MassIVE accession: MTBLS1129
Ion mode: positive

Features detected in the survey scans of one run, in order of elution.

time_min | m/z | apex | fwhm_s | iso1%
10.61 | 456.758 | 7.5e3 | 2 | -
10.61 | 450.734 | 7.0e3 | 1 | -
10.61 | 394.750 | 6.8e3 | 2 | 63
10.61 | 820.607 | 6.3e3 | 2 | -
10.61 | 382.752 | 6.2e3 | 3 | -
10.61 | 422.762 | 5.9e3 | 2 | -
10.61 | 344.241 | 5.7e3 | 2 | -
10.61 | 522.354 | 5.5e3 | 2 | -
10.61 | 537.709 | 5.3e3 | 3 | -
10.61 | 384.774 | 5.1e3 | 2 | -
10.61 | 788.043 | 4.8e3 | 1 | -
10.61 | 435.816 | 4.5e3 | 3 | -
10.61 | 603.532 | 3.6e4 | 2 | 40
10.61 | 627.534 | 2.0e4 | 3 | 42
10.61 | 577.516 | 2.0e4 | 3 | 36
10.61 | 820.485 | 1.5e4 | 1 | -
10.61 | 364.260 | 1.2e4 | 2 | -
10.61 | 605.551 | 1.1e4 | 3 | 39
10.61 | 391.274 | 1.1e4 | 2 | -
10.61 | 377.738 | 8.0e3 | 3 | -
10.61 | 421.775 | 7.7e3 | 2 | -
10.61 | 599.498 | 6.4e3 | 4 | -
10.61 | 860.505 | 6.3e3 | 3 | -
10.61 | 492.343 | 5.4e3 | 2 | -
10.61 | 484.728 | 5.3e3 | 2 | -
10.61 | 145.979 | 4.6e3 | 2 | -
10.61 | 486.242 | 4.5e3 | 3 | -
10.62 | 98.962 | 4.2e4 | 4 | -
10.62 | 407.756 | 2.6e4 | 2 | 51
10.62 | 247.894 | 2.4e4 | 2 | -
10.62 | 335.167 | 1.8e4 | 2 | -
10.62 | 248.900 | 1.7e4 | 11 | -
10.62 | 347.817 | 1.7e4 | 15 | -
10.62 | 100.957 | 1.6e4 | 3 | -
10.62 | 472.732 | 1.6e4 | 3 | -
10.62 | 242.913 | 1.4e4 | 5 | -
10.62 | 407.252 | 1.3e4 | 2 | -
10.62 | 420.763 | 1.1e4 | 2 | 54
10.62 | 379.251 | 1.1e4 | 2 | 40
10.62 | 378.210 | 9.1e3 | 2 | -
10.62 | 299.886 | 8.5e3 | 4 | -
10.62 | 419.757 | 8.3e3 | 2 | 45
10.62 | 480.722 | 6.7e3 | 3 | -
10.62 | 463.258 | 5.6e3 | 3 | -
10.62 | 287.888 | 4.1e4 | 4 | -
10.62 | 246.861 | 9.4e3 | 4 | -
10.62 | 434.303 | 8.7e3 | 2 | 60
10.62 | 167.985 | 8.5e3 | 4 | -
10.62 | 472.234 | 8.2e3 | 2 | -
10.62 | 135.992 | 7.2e3 | 3 | -
10.62 | 327.200 | 7.1e3 | 5 | -
10.62 | 363.788 | 5.5e3 | 5 | -
10.62 | 629.550 | 5.3e3 | 3 | -
10.62 | 466.716 | 4.4e3 | 2 | 68
10.63 | 163.989 | 3.3e4 | 3 | -
10.63 | 165.986 | 3.3e4 | 4 | -
10.63 | 138.994 | 1.9e4 | 4 | -
10.63 | 124.957 | 1.7e4 | 4 | -
10.63 | 953.424 | 1.4e4 | 1 | 33
10.63 | 303.884 | 1.0e4 | 7 | -
10.63 | 108.961 | 6.1e3 | 6 | -
10.63 | 979.439 | 6.0e3 | 1 | -
10.63 | 217.107 | 5.0e3 | 5 | -
10.63 | 241.884 | 3.1e4 | 3 | -
10.63 | 225.911 | 1.4e4 | 3 | -
10.63 | 943.398 | 1.4e4 | 2 | -
10.63 | 369.350 | 8.5e3 | 4 | -
10.63 | 279.092 | 6.6e3 | 69 | -
10.63 | 955.437 | 6.4e3 | 1 | -
10.63 | 155.975 | 6.3e3 | 6 | -
10.63 | 238.943 | 5.9e3 | 2 | -
10.63 | 279.859 | 5.8e3 | 3 | -
10.63 | 243.922 | 5.3e3 | 15 | -
10.63 | 197.915 | 4.6e3 | 3 | -
10.63 | 100.510 | 4.2e3 | 4 | -
10.64 | 124.087 | 5.4e4 | 6 | -
10.64 | 131.929 | 3.4e4 | 3 | -
10.64 | 174.954 | 2.7e4 | 3 | -
10.64 | 90.508 | 2.2e4 | 5 | -
10.64 | 247.167 | 1.8e4 | 5 | -
10.64 | 126.970 | 1.4e4 | 5 | -
10.64 | 133.927 | 1.2e4 | 3 | -
10.64 | 91.505 | 8.6e3 | 6 | -
10.64 | 99.513 | 8.5e3 | 6 | -
10.64 | 186.955 | 7.7e3 | 7 | -
10.64 | 215.927 | 6.5e3 | 4 | -
10.64 | 149.081 | 5.5e3 | 6 | -
10.64 | 294.861 | 5.5e3 | 2 | -
10.64 | 201.975 | 4.6e3 | 3 | -
10.64 | 296.860 | 4.6e3 | 3 | -
10.64 | 213.887 | 4.6e3 | 3 | -
10.64 | 154.004 | 4.4e3 | 16 | -
10.64 | 169.977 | 4.5e4 | 17 | -
10.64 | 142.976 | 2.8e4 | 10 | -
10.64 | 258.887 | 2.3e4 | 15 | -
10.64 | 184.002 | 1.3e4 | 11 | -
10.64 | 261.891 | 1.1e4 | 2 | -
10.64 | 163.098 | 9.6e3 | 8 | -
10.64 | 148.087 | 7.0e3 | 4 | -
10.64 | 156.986 | 6.6e3 | 6 | -
10.64 | 254.915 | 6.4e3 | 3 | -
10.64 | 136.463 | 5.9e3 | 6 | -
10.64 | 90.008 | 5.4e3 | 13 | -
10.64 | 184.985 | 4.9e3 | 4 | -
10.64 | 189.113 | 4.3e3 | 5 | -
10.65 | 111.983 | 2.3e4 | 13 | -
10.65 | 125.084 | 9.8e3 | 4 | -
10.65 | 127.966 | 8.1e3 | 2 | -
10.66 | 68.994 | 1.4e4 | 8 | -
10.66 | 98.513 | 1.2e4 | 14 | -
10.66 | 278.891 | 9.4e3 | 2 | -
10.66 | 165.113 | 8.3e3 | 5 | -
10.66 | 223.990 | 4.7e3 | 7 | -
10.66 | 276.895 | 1.8e4 | 25 | -
10.66 | 275.888 | 1.6e4 | 9 | -
10.66 | 125.082 | 9.7e3 | 7 | -
10.66 | 149.956 | 7.3e3 | 6 | -
10.67 | 278.894 | 9.3e3 | 8 | -
10.67 | 360.849 | 4.2e3 | 14 | -
10.67 | 81.521 | 2.2e4 | 9 | -
10.67 | 288.920 | 1.3e4 | 10 | -
10.68 | 112.956 | 1.6e4 | 12 | -
10.68 | 176.971 | 1.4e4 | 15 | -
10.68 | 61.008 | 7.2e3 | 8 | -
10.68 | 392.815 | 1.4e4 | 8 | 17
10.68 | 118.065 | 1.1e4 | 12 | -
10.69 | 297.875 | 7.8e3 | 10 | -
10.69 | 244.946 | 5.9e3 | 10 | -
10.69 | 82.014 | 5.1e3 | 14 | -
10.69 | 372.869 | 4.7e3 | 13 | -
10.70 | 237.907 | 7.0e3 | 10 | -
10.70 | 219.899 | 3.0e4 | 10 | -
10.70 | 325.870 | 4.2e3 | 8 | 22
10.71 | 257.979 | 5.8e3 | 17 | -
10.71 | 260.925 | 2.7e4 | 11 | -
10.71 | 208.943 | 2.1e4 | 15 | -
10.71 | 272.933 | 8.1e3 | 6 | -
10.71 | 236.939 | 7.5e3 | 11 | -
10.72 | 171.992 | 2.4e4 | 21 | -
10.72 | 247.894 | 1.5e4 | 2 | -
10.72 | 148.976 | 7.4e3 | 15 | -
10.72 | 167.013 | 2.3e4 | 18 | -
10.73 | 257.975 | 5.6e3 | 2 | -
10.74 | 169.046 | 4.5e3 | 43 | -
10.78 | 190.004 | 6.0e3 | 56 | -
10.79 | 231.901 | 4.2e3 | 2 | -
10.80 | 302.926 | 5.1e3 | 26 | -
10.80 | 261.898 | 4.6e3 | 3 | -
10.83 | 246.864 | 4.6e3 | 10 | -
10.84 | 272.926 | 4.3e3 | 4 | -
10.86 | 318.898 | 6.7e3 | 23 | -
10.86 | 218.974 | 6.7e3 | 12 | -
10.86 | 236.942 | 6.3e3 | 8 | -
10.86 | 246.861 | 4.8e3 | 6 | -
10.88 | 152.995 | 4.7e3 | 31 | -
10.89 | 246.864 | 4.6e3 | 3 | -
10.91 | 259.895 | 1.2e4 | 29 | -
10.91 | 155.991 | 5.7e3 | 19 | -
10.91 | 219.899 | 7.3e3 | 6 | -
10.91 | 334.870 | 5.5e3 | 19 | -
10.92 | 336.909 | 6.2e3 | 32 | -
10.92 | 261.898 | 4.3e3 | 3 | -
10.93 | 218.977 | 6.5e3 | 3 | -
10.93 | 234.946 | 4.8e3 | 8 | -
10.96 | 218.974 | 6.6e3 | 6 | -
11.00 | 476.840 | 1.2e4 | 3 | -
11.00 | 77.039 | 8.2e3 | 1 | -
11.00 | 350.834 | 7.5e3 | 1 | -
11.00 | 280.096 | 7.5e3 | 1 | -
11.00 | 368.845 | 5.3e3 | 2 | -
11.00 | 100.110 | 5.2e3 | 1 | -
11.01 | 182.985 | 4.4e4 | 33 | -
11.01 | 200.995 | 2.6e4 | 27 | -
11.01 | 307.905 | 4.2e3 | 61 | -
11.02 | 112.977 | 4.9e3 | 2 | -
11.02 | 234.949 | 4.6e3 | 4 | -
11.05 | 142.966 | 8.0e3 | 1 | -
11.05 | 177.950 | 6.3e3 | 58 | -
11.06 | 236.939 | 6.3e3 | 8 | -
11.07 | 111.969 | 7.3e3 | 5 | -
11.08 | 305.899 | 8.2e3 | 32 | -
11.08 | 142.965 | 7.5e3 | 2 | -
11.08 | 257.975 | 5.0e3 | 2 | -
11.09 | 155.990 | 4.9e3 | 2 | -
11.13 | 155.976 | 4.6e3 | 4 | -
11.14 | 279.910 | 4.3e3 | 3 | -
11.15 | 111.983 | 5.8e3 | 2 | -
11.16 | 279.907 | 4.4e3 | 3 | -
11.20 | 236.939 | 5.9e3 | 4 | -
11.21 | 155.977 | 4.6e3 | 40 | -
11.22 | 111.968 | 4.6e3 | 6 | -
11.24 | 257.975 | 6.1e3 | 4 | -
11.25 | 276.899 | 4.8e3 | 2 | -
11.25 | 298.040 | 4.4e3 | 6 | -
11.27 | 219.005 | 6.4e3 | 21 | -
11.27 | 217.997 | 4.3e3 | 2 | -
11.31 | 195.959 | 6.5e3 | 68 | -
11.32 | 236.939 | 5.2e3 | 3 | -
11.33 | 257.975 | 8.0e3 | 3 | -
11.34 | 254.997 | 5.7e3 | 55 | -
